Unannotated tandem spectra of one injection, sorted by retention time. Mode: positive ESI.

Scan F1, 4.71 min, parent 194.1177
(106.023,13)
(107.047,12)
(120.078,100)
(121.083,28)
(135.041,22)
(137.134,12)
(143.025,30)
(161.034,16)
(162.037,12)
(170.041,66)
(179.048,21)
(184.022,12)
(184.049,11)
(194.120,96)

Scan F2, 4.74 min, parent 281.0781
(135.112,4)
(152.945,4)
(173.137,5)
(175.151,6)
(178.123,4)
(201.166,4)
(211.149,6)
(223.056,4)
(262.159,4)
(262.230,4)
(268.088,6)
(276.992,4)
(279.147,17)
(281.080,100)

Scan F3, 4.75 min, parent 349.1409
(117.032,4)
(120.081,5)
(128.105,3)
(163.044,4)
(177.052,6)
(182.015,6)
(184.027,3)
(197.045,33)
(198.044,6)
(245.075,3)
(315.141,3)
(342.175,4)
(347.113,22)
(349.143,100)

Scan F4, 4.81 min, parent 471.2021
(129.070,13)
(145.100,14)
(161.060,59)
(229.085,44)
(231.174,13)
(243.100,18)
(289.126,12)
(367.175,15)
(409.204,22)
(425.198,73)
(427.209,12)
(428.221,22)
(453.187,12)
(471.205,100)

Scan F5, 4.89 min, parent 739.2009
(365.065,8)
(365.099,12)
(366.101,3)
(367.077,2)
(373.129,4)
(380.086,5)
(395.110,100)
(396.115,22)
(397.121,5)

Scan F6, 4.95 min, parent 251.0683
(87.007,4)
(105.071,7)
(179.110,8)
(192.064,10)
(203.072,8)
(203.153,8)
(221.108,8)
(224.041,4)
(233.026,7)
(235.165,12)
(251.070,100)

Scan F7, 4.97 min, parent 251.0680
(91.057,12)
(111.080,20)
(119.088,15)
(147.123,20)
(153.127,13)
(166.084,15)
(177.112,13)
(178.060,17)
(189.047,15)
(191.075,14)
(221.119,16)
(235.165,15)
(249.119,17)
(251.069,100)

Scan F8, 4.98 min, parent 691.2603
(121.101,25)
(367.079,31)
(471.213,22)
(497.188,31)
(512.166,20)
(513.177,28)
(539.194,17)
(557.206,24)
(601.225,24)
(645.215,31)
(646.216,20)
(663.230,24)
(689.286,17)
(691.263,100)

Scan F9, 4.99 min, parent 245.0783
(131.048,8)
(159.042,2)
(160.051,2)
(175.040,2)
(177.052,2)
(187.034,2)
(189.055,38)
(190.057,2)
(201.052,2)
(221.081,2)
(222.097,2)
(229.086,4)
(243.105,2)
(245.080,100)

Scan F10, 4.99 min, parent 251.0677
(82.036,10)
(85.031,11)
(122.056,10)
(148.018,13)
(149.030,16)
(185.046,14)
(195.066,21)
(212.026,12)
(219.035,10)
(223.046,11)
(226.072,11)
(232.134,10)
(237.125,13)
(251.068,100)

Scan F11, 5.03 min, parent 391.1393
(151.072,11)
(152.079,9)
(165.056,13)
(223.028,9)
(253.070,79)
(349.144,17)
(350.143,9)
(356.088,7)
(359.074,92)
(360.084,15)
(361.089,6)
(374.097,8)
(389.124,100)
(391.135,34)

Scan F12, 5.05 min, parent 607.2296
(85.029,7)
(229.087,6)
(265.079,5)
(281.081,7)
(289.053,5)
(301.072,7)
(345.095,7)
(345.853,6)
(346.245,8)
(348.159,10)
(349.139,100)
(350.144,38)
(351.145,7)
(605.226,10)

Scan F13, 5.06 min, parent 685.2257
(207.069,3)
(233.002,5)
(263.051,12)
(295.072,4)
(345.094,12)
(410.097,6)
(425.124,33)
(426.125,9)
(427.137,100)
(428.140,27)
(429.142,5)
(445.148,6)
(564.240,3)
(683.323,9)

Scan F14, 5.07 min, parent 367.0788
(81.071,15)
(108.044,18)
(119.087,22)
(149.134,16)
(159.031,19)
(200.993,16)
(203.024,19)
(203.146,31)
(211.115,18)
(227.127,16)
(258.226,18)
(265.049,17)
(355.123,22)
(367.081,100)

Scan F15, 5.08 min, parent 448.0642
(136.022,4)
(160.020,2)
(165.979,6)
(167.993,2)
(194.010,100)
(195.011,14)
(196.004,10)
(281.078,33)
(282.079,5)
(283.076,3)
(448.066,20)

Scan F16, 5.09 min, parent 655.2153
(263.046,7)
(271.092,3)
(395.082,7)
(396.074,5)
(397.091,4)
(397.189,5)
(410.097,10)
(425.123,100)
(426.128,25)
(427.139,44)
(428.141,7)
(429.137,3)
(443.134,3)
(445.143,4)

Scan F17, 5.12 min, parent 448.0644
(165.978,10)
(167.988,6)
(175.149,7)
(193.124,5)
(194.009,100)
(195.017,7)
(196.009,10)
(219.134,6)
(221.153,5)
(229.085,5)
(259.097,8)
(281.078,62)
(361.004,5)
(448.061,25)

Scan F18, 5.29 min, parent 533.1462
(261.023,8)
(268.168,7)
(327.059,10)
(332.045,16)
(340.053,9)
(341.047,29)
(342.050,6)
(343.120,8)
(349.062,12)
(351.018,8)
(356.075,20)
(365.102,11)
(371.098,11)
(533.147,100)

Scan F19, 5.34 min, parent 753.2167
(185.132,2)
(335.053,10)
(336.050,4)
(350.074,5)
(365.101,100)
(366.105,21)
(367.083,4)
(389.126,3)
(395.078,3)
(406.123,3)
(407.247,3)
(411.105,15)
(412.106,3)
(425.118,4)

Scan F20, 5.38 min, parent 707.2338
(497.183,25)
(525.174,23)
(560.167,21)
(561.163,15)
(602.169,39)
(603.176,16)
(631.242,27)
(641.219,16)
(659.242,30)
(660.236,17)
(663.198,35)
(664.197,25)
(705.279,89)
(707.231,100)

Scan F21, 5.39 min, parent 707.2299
(251.069,34)
(484.137,21)
(497.188,34)
(524.208,25)
(525.166,23)
(569.186,19)
(570.205,25)
(602.170,23)
(641.219,24)
(659.232,55)
(660.243,24)
(663.193,37)
(705.279,100)
(707.226,62)

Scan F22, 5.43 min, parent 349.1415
(82.070,3)
(141.053,3)
(159.119,3)
(169.092,3)
(205.184,3)
(207.207,3)
(211.059,5)
(212.059,13)
(213.063,4)
(244.997,5)
(281.170,5)
(337.083,3)
(347.223,3)
(349.144,100)

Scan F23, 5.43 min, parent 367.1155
(85.026,6)
(92.059,5)
(125.093,4)
(171.114,6)
(185.060,7)
(193.099,5)
(233.039,5)
(256.015,5)
(284.053,5)
(297.081,5)
(337.073,5)
(352.094,6)
(365.094,10)
(367.119,100)

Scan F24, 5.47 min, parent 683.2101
(425.085,23)
(426.085,3)
(440.108,8)
(455.132,100)
(456.135,24)
(457.139,4)

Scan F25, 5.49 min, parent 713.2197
(151.072,3)
(157.097,4)
(182.095,4)
(321.109,4)
(411.100,4)
(425.082,28)
(426.083,7)
(440.106,22)
(441.108,3)
(454.971,3)
(455.132,100)
(456.133,24)
(457.147,8)
(711.354,3)

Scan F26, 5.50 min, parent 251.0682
(105.071,13)
(142.082,9)
(144.016,8)
(163.108,9)
(168.058,10)
(170.043,11)
(175.077,10)
(176.032,8)
(192.143,11)
(232.039,14)
(243.034,8)
(247.085,9)
(249.150,9)
(251.070,100)

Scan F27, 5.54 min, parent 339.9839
(105.069,18)
(107.084,11)
(160.038,39)
(180.063,12)
(214.047,15)
(246.016,11)
(275.202,13)
(279.134,12)
(281.087,13)
(282.080,13)
(298.082,14)
(313.068,29)
(327.084,15)
(339.986,100)

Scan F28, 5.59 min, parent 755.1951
(359.112,4)
(365.061,4)
(366.070,3)
(381.095,100)
(382.098,21)
(383.100,5)
(395.110,9)
(397.090,14)
(398.091,3)

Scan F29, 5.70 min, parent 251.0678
(81.035,9)
(95.082,9)
(103.037,7)
(119.084,8)
(138.030,7)
(155.082,8)
(160.119,8)
(193.085,11)
(195.078,12)
(201.165,10)
(221.009,9)
(230.015,13)
(249.057,12)
(251.068,100)

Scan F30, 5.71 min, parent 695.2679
(173.130,6)
(272.085,6)
(323.147,37)
(324.150,8)
(365.062,10)
(395.111,39)
(396.121,8)
(411.068,12)
(412.071,8)
(437.116,6)
(437.194,100)
(438.197,41)
(441.119,66)
(442.112,12)

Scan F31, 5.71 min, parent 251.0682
(99.078,8)
(101.009,14)
(129.067,10)
(181.894,10)
(182.042,9)
(195.067,10)
(197.133,12)
(227.143,9)
(229.086,11)
(232.146,13)
(238.064,10)
(247.065,16)
(247.122,10)
(251.066,100)

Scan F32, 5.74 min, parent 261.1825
(128.059,16)
(189.054,20)
(190.058,13)
(205.049,14)
(217.054,22)
(218.054,15)
(228.071,21)
(229.048,45)
(230.053,83)
(231.055,22)
(235.057,19)
(243.103,15)
(245.075,15)
(259.097,100)

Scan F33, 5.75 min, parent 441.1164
(91.043,6)
(108.089,7)
(121.102,6)
(135.118,6)
(183.056,6)
(186.147,7)
(229.089,10)
(259.090,6)
(397.091,8)
(411.066,19)
(415.085,6)
(426.090,11)
(439.193,11)
(441.118,100)

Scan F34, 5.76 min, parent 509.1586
(188.098,6)
(229.086,8)
(251.031,8)
(251.068,37)
(252.075,9)
(269.078,10)
(281.006,6)
(281.080,100)
(282.083,17)
(299.088,20)
(323.147,7)
(345.089,7)
(394.169,9)
(507.293,12)

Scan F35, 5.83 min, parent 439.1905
(131.003,8)
(147.031,8)
(156.036,13)
(181.087,3)
(201.014,4)
(203.020,4)
(228.057,8)
(277.135,9)
(293.063,4)
(311.059,3)
(358.166,41)
(358.667,11)
(359.166,4)
(439.191,100)

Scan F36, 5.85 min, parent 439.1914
(123.043,14)
(156.047,9)
(191.038,9)
(197.121,9)
(232.069,9)
(263.060,15)
(277.149,17)
(321.066,10)
(358.165,20)
(400.136,12)
(411.061,11)
(437.231,11)
(437.281,9)
(439.192,100)

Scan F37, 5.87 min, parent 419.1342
(200.108,47)
(328.056,11)
(331.045,6)
(343.082,9)
(346.068,7)
(361.096,13)
(371.077,8)
(374.062,9)
(381.091,6)
(381.197,5)
(389.089,62)
(390.093,12)
(404.117,11)
(419.137,100)

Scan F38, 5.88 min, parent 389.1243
(211.079,2)
(270.056,3)
(285.076,4)
(313.069,10)
(325.072,7)
(328.091,5)
(331.080,13)
(349.142,6)
(356.092,17)
(357.088,5)
(359.075,5)
(373.096,5)
(374.101,7)
(389.125,100)

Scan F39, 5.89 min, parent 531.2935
(101.068,4)
(177.057,3)
(228.240,5)
(259.098,8)
(281.197,4)
(307.161,4)
(367.244,21)
(393.691,4)
(405.124,5)
(426.077,4)
(497.102,5)
(507.087,3)
(529.267,7)
(531.292,100)

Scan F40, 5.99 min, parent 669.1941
(281.079,4)
(349.143,2)
(411.106,100)
(412.110,23)
(413.110,6)
(437.194,13)
(438.197,11)
(439.193,4)
(441.117,4)
(469.182,2)
(601.225,5)

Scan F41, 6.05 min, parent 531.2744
(83.049,2)
(91.055,2)
(111.044,3)
(116.071,4)
(118.086,2)
(119.085,100)
(120.089,11)
(133.064,14)
(135.079,6)
(145.101,2)
(263.129,9)
(397.207,5)
(411.182,2)
(531.276,12)

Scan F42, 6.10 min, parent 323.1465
(95.083,4)
(213.054,7)
(239.072,4)
(241.047,5)
(253.086,5)
(255.063,6)
(270.021,3)
(270.076,28)
(271.095,6)
(281.078,25)
(282.084,4)
(297.109,5)
(299.091,5)
(323.147,100)

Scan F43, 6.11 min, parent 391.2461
(163.075,2)
(197.007,3)
(316.056,2)
(331.085,5)
(341.067,9)
(349.144,4)
(356.084,4)
(359.078,23)
(360.081,3)
(374.100,6)
(389.124,100)
(391.246,72)

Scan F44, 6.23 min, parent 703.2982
(317.174,7)
(442.120,8)
(483.165,10)
(497.184,33)
(498.182,18)
(499.186,8)
(657.252,15)
(658.262,15)
(659.264,10)
(685.286,8)
(699.355,18)
(700.362,52)
(701.362,11)
(703.295,100)

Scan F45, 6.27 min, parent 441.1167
(95.084,100)
(98.070,41)
(137.058,50)
(167.107,40)
(181.091,78)
(225.160,48)
(282.141,44)
(285.685,51)
(298.130,41)
(333.143,44)
(363.360,45)
(411.058,61)
(439.195,47)
(439.244,77)

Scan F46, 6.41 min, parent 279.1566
(111.045,2)
(121.025,3)
(133.067,3)
(145.028,3)
(150.067,3)
(199.059,3)
(219.136,19)
(220.136,10)
(236.141,2)
(245.230,4)
(251.088,2)
(257.069,3)
(275.066,2)
(279.158,100)

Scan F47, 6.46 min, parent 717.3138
(469.146,9)
(470.155,11)
(483.170,11)
(484.170,11)
(497.179,18)
(498.190,13)
(499.194,8)
(515.186,6)
(571.224,7)
(671.275,11)
(672.282,19)
(673.273,8)
(699.299,7)
(717.315,100)

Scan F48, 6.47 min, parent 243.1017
(119.050,8)
(123.115,10)
(131.048,59)
(145.059,15)
(152.062,12)
(159.047,8)
(173.061,21)
(175.036,25)
(185.091,10)
(189.055,74)
(201.056,33)
(227.070,13)
(229.087,15)
(243.105,100)

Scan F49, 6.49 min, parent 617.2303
(107.086,6)
(182.996,12)
(228.966,8)
(264.967,9)
(282.982,11)
(317.191,12)
(318.181,9)
(321.202,7)
(335.185,15)
(485.678,6)
(599.223,9)
(615.278,6)
(615.389,11)
(617.232,100)

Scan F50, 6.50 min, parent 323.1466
(203.035,3)
(233.142,3)
(241.047,4)
(255.063,2)
(271.098,4)
(281.079,32)
(282.081,5)
(290.081,2)
(294.076,4)
(297.113,3)
(303.046,2)
(321.157,5)
(321.205,25)
(323.147,100)

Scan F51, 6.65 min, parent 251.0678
(81.071,56)
(97.989,52)
(112.991,55)
(147.006,52)
(147.120,100)
(159.117,52)
(161.134,56)
(186.952,88)
(186.973,65)
(191.080,52)
(200.085,74)
(209.083,68)
(211.101,64)
(244.995,59)

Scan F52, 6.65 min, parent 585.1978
(259.099,6)
(281.079,10)
(327.159,10)
(349.136,8)
(481.162,7)
(482.145,8)
(509.151,16)
(539.191,74)
(540.197,31)
(541.196,17)
(557.204,34)
(558.204,16)
(559.200,10)
(585.200,100)

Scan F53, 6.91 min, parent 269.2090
(115.026,5)
(144.083,5)
(145.062,8)
(159.045,15)
(169.153,7)
(173.060,16)
(183.882,5)
(188.048,6)
(201.051,15)
(215.069,5)
(220.085,4)
(225.074,5)
(227.214,6)
(269.208,100)

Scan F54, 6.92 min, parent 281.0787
(95.087,22)
(147.015,15)
(151.114,13)
(176.093,14)
(189.016,15)
(207.016,17)
(208.107,12)
(230.096,13)
(232.760,13)
(238.105,14)
(248.132,14)
(249.118,14)
(279.151,25)
(281.080,100)

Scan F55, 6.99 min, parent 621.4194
(228.963,2)
(246.961,2)
(394.177,3)
(445.275,2)
(477.223,3)
(512.250,2)
(565.240,8)
(618.286,2)
(618.376,4)
(618.421,3)
(618.482,2)
(619.246,11)
(619.365,3)
(621.416,100)

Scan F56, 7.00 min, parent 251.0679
(83.048,8)
(98.977,8)
(107.085,15)
(121.098,8)
(129.072,7)
(137.057,7)
(145.099,8)
(147.121,11)
(189.125,11)
(190.127,8)
(195.064,13)
(207.135,7)
(227.031,8)
(251.069,100)

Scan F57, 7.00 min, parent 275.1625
(109.132,5)
(144.083,8)
(145.098,6)
(147.117,8)
(181.087,6)
(187.113,6)
(195.173,7)
(206.085,8)
(208.117,8)
(211.131,6)
(219.067,5)
(256.047,8)
(257.175,5)
(275.163,100)

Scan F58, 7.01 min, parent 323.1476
(129.069,5)
(183.084,6)
(225.087,8)
(227.070,8)
(239.073,9)
(241.052,8)
(241.091,7)
(255.068,5)
(271.095,9)
(281.079,51)
(285.040,6)
(299.087,13)
(321.207,6)
(323.149,100)

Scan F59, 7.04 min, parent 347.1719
(81.030,7)
(131.001,20)
(156.039,9)
(191.033,8)
(230.059,5)
(237.034,6)
(243.171,9)
(266.148,9)
(284.086,4)
(311.060,9)
(313.204,7)
(338.167,5)
(345.239,5)
(347.173,100)

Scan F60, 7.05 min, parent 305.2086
(89.063,3)
(95.085,4)
(107.972,3)
(127.057,2)
(131.047,2)
(157.983,2)
(214.096,2)
(228.072,2)
(255.059,3)
(261.108,3)
(281.091,3)
(290.078,15)
(303.052,3)
(305.209,100)

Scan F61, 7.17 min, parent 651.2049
(258.144,13)
(270.089,10)
(309.147,14)
(323.147,20)
(407.272,10)
(457.163,9)
(463.568,10)
(526.711,10)
(559.854,10)
(575.184,22)
(576.205,12)
(619.181,17)
(620.187,17)
(651.205,100)

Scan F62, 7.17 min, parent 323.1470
(183.083,8)
(213.052,9)
(238.058,4)
(239.070,7)
(241.050,16)
(255.068,4)
(257.115,5)
(271.093,5)
(281.080,55)
(282.080,8)
(283.080,6)
(285.109,8)
(297.110,15)
(323.147,100)

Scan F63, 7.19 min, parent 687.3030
(237.140,15)
(267.146,19)
(283.143,12)
(339.170,22)
(440.159,12)
(491.243,13)
(494.214,13)
(581.236,12)
(611.291,11)
(627.285,26)
(628.302,15)
(655.274,100)
(656.284,22)
(687.294,75)

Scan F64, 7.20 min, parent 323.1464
(151.108,10)
(153.070,9)
(203.031,13)
(229.086,11)
(241.050,8)
(249.131,9)
(253.090,9)
(271.098,13)
(281.080,84)
(282.085,15)
(285.118,12)
(290.082,11)
(297.114,17)
(323.149,100)

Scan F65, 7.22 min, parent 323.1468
(151.098,7)
(153.131,4)
(212.080,4)
(239.075,10)
(241.048,6)
(253.085,3)
(255.070,4)
(281.079,53)
(282.082,6)
(290.081,9)
(299.087,11)
(300.093,4)
(305.269,3)
(323.147,100)

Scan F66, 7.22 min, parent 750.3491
(237.143,10)
(447.167,11)
(448.190,10)
(462.204,12)
(464.218,10)
(477.223,20)
(549.259,14)
(577.274,12)
(637.301,89)
(638.315,34)
(639.308,15)
(653.309,10)
(747.479,12)
(750.354,100)

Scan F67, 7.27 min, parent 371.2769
(84.961,3)
(109.104,3)
(123.117,2)
(210.127,2)
(245.022,3)
(249.078,2)
(259.083,2)
(286.084,3)
(312.094,3)
(329.202,2)
(343.084,5)
(350.111,2)
(353.249,2)
(371.276,100)

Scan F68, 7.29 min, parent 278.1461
(81.070,12)
(95.087,5)
(97.028,7)
(98.975,8)
(107.084,5)
(118.027,6)
(121.104,6)
(123.120,8)
(131.001,33)
(135.118,6)
(149.013,17)
(156.036,38)
(191.029,5)
(278.145,100)

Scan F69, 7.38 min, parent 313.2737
(84.959,17)
(123.040,13)
(189.054,14)
(196.077,14)
(210.071,17)
(213.053,14)
(229.081,13)
(238.124,17)
(243.117,25)
(275.056,13)
(280.068,12)
(288.081,22)
(301.090,14)
(313.278,100)

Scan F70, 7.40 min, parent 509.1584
(195.003,21)
(251.067,32)
(252.122,6)
(257.251,7)
(269.101,8)
(279.156,9)
(281.079,100)
(371.106,7)
(447.212,9)
(454.222,13)
(454.722,11)
(503.252,12)
(507.271,28)
(507.331,7)

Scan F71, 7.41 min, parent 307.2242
(95.083,4)
(107.083,4)
(127.043,4)
(135.117,5)
(156.975,4)
(228.110,4)
(257.075,6)
(275.076,5)
(277.110,4)
(280.147,6)
(286.148,4)
(305.091,5)
(305.156,5)
(307.224,100)

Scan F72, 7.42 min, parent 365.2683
(84.081,4)
(113.063,4)
(154.945,4)
(231.097,4)
(234.093,5)
(245.124,5)
(278.158,5)
(313.099,4)
(347.269,7)
(348.233,4)
(348.259,7)
(349.279,6)
(363.254,4)
(365.271,100)

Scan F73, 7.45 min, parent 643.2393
(439.140,16)
(441.193,25)
(442.193,15)
(453.156,17)
(467.169,17)
(468.173,22)
(469.182,16)
(541.208,49)
(542.212,23)
(569.203,97)
(570.211,55)
(571.206,24)
(597.205,12)
(643.241,100)

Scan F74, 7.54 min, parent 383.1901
(130.099,18)
(158.089,10)
(175.118,100)
(231.215,9)
(245.082,11)
(257.083,14)
(266.073,11)
(271.096,13)
(271.154,9)
(313.144,69)
(314.150,22)
(361.204,10)
(381.204,15)
(383.188,68)

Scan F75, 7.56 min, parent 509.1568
(195.007,12)
(216.150,8)
(251.070,60)
(252.077,8)
(269.079,13)
(281.078,100)
(282.086,8)
(299.090,21)
(313.282,15)
(357.137,7)
(361.099,9)
(374.158,9)
(463.154,8)
(507.271,32)

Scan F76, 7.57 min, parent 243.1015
(115.055,12)
(131.049,46)
(159.044,18)
(164.062,7)
(175.039,18)
(187.043,12)
(189.055,100)
(199.073,11)
(200.087,7)
(201.060,18)
(219.079,18)
(227.068,9)
(228.076,9)
(243.103,74)

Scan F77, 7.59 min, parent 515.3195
(123.043,2)
(211.059,2)
(259.098,5)
(293.137,2)
(349.174,3)
(367.180,4)
(368.178,2)
(374.158,11)
(374.661,7)
(385.193,5)
(386.196,1)
(513.272,18)
(513.774,9)
(515.321,100)

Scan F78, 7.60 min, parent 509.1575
(147.028,14)
(176.992,19)
(195.003,22)
(239.237,13)
(251.072,61)
(252.072,12)
(281.081,100)
(282.081,30)
(299.096,19)
(313.272,30)
(331.287,24)
(332.291,14)
(367.180,25)
(507.271,50)

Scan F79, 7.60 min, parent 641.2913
(259.095,20)
(382.105,24)
(411.103,29)
(447.213,19)
(448.175,21)
(531.246,20)
(533.253,63)
(534.242,24)
(535.234,31)
(621.276,26)
(623.297,100)
(624.293,55)
(639.278,51)
(641.300,69)

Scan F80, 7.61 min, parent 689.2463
(361.239,22)
(455.168,18)
(483.168,26)
(523.158,15)
(527.159,15)
(539.191,25)
(570.177,14)
(602.242,26)
(615.206,25)
(616.212,18)
(643.204,100)
(644.207,51)
(645.203,33)
(689.249,20)

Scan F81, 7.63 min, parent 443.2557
(135.118,7)
(141.024,7)
(155.012,16)
(183.040,100)
(191.179,11)
(243.212,14)
(261.218,22)
(289.122,8)
(301.124,7)
(321.051,8)
(335.123,9)
(403.183,7)
(415.189,9)
(441.276,16)

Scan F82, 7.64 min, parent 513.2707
(127.037,14)
(229.077,14)
(251.069,19)
(252.072,20)
(282.086,30)
(283.085,25)
(299.088,14)
(340.288,20)
(367.180,32)
(374.159,56)
(374.659,30)
(381.256,17)
(385.194,14)
(513.272,100)

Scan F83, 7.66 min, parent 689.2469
(229.088,31)
(335.264,37)
(361.235,48)
(425.172,31)
(455.171,43)
(469.222,27)
(489.194,27)
(539.190,27)
(558.205,32)
(601.221,30)
(602.235,30)
(643.204,100)
(644.205,71)
(645.207,50)

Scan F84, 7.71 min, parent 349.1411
(81.030,5)
(93.070,5)
(135.082,5)
(162.984,5)
(163.128,6)
(177.071,5)
(229.087,10)
(239.179,5)
(273.144,5)
(312.216,6)
(315.035,5)
(315.105,7)
(328.681,5)
(349.143,100)

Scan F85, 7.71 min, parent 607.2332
(281.076,6)
(282.082,6)
(345.231,7)
(349.144,100)
(350.149,17)
(361.238,10)
(375.107,8)
(403.188,6)
(417.192,6)
(433.202,6)
(461.199,8)
(565.247,11)
(567.298,8)
(605.432,10)

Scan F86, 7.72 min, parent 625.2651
(474.194,8)
(505.219,11)
(548.207,9)
(565.243,25)
(566.239,9)
(591.226,49)
(592.222,24)
(593.231,13)
(607.251,26)
(608.253,9)
(622.030,20)
(623.251,11)
(623.301,12)
(625.269,100)

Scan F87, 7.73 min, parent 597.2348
(165.093,9)
(221.151,10)
(464.220,8)
(465.188,8)
(475.213,11)
(479.236,7)
(507.234,10)
(525.248,16)
(535.233,15)
(550.247,10)
(553.249,15)
(554.258,8)
(557.242,9)
(597.236,100)

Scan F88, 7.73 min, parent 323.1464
(91.055,9)
(133.100,9)
(211.079,9)
(241.049,10)
(255.065,13)
(271.097,14)
(275.203,13)
(277.217,10)
(281.080,67)
(282.084,24)
(285.111,13)
(299.097,21)
(321.241,9)
(323.151,100)

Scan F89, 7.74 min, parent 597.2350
(221.157,13)
(435.215,9)
(436.222,7)
(463.216,6)
(464.212,7)
(475.214,9)
(476.212,8)
(507.242,11)
(525.247,15)
(535.237,7)
(550.243,7)
(553.241,11)
(554.251,8)
(597.235,100)

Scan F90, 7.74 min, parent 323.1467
(81.065,5)
(154.075,5)
(227.067,7)
(239.067,11)
(241.052,5)
(242.112,5)
(255.095,5)
(261.105,7)
(271.095,6)
(281.079,59)
(285.109,6)
(290.069,5)
(297.113,16)
(323.149,100)

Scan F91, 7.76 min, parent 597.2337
(393.165,9)
(463.207,11)
(465.221,9)
(475.217,17)
(479.239,8)
(493.226,13)
(507.231,13)
(508.233,10)
(510.228,8)
(525.250,21)
(535.230,20)
(553.246,17)
(567.264,8)
(597.236,100)

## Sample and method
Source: Citrus sinensis
Acquired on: maXis 4G
Study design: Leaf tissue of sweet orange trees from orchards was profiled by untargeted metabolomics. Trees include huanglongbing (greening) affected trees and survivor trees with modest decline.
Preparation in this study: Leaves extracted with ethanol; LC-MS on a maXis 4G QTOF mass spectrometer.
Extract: ethanol
Material: leaf
Method: maXis 4G LC-MS
Project: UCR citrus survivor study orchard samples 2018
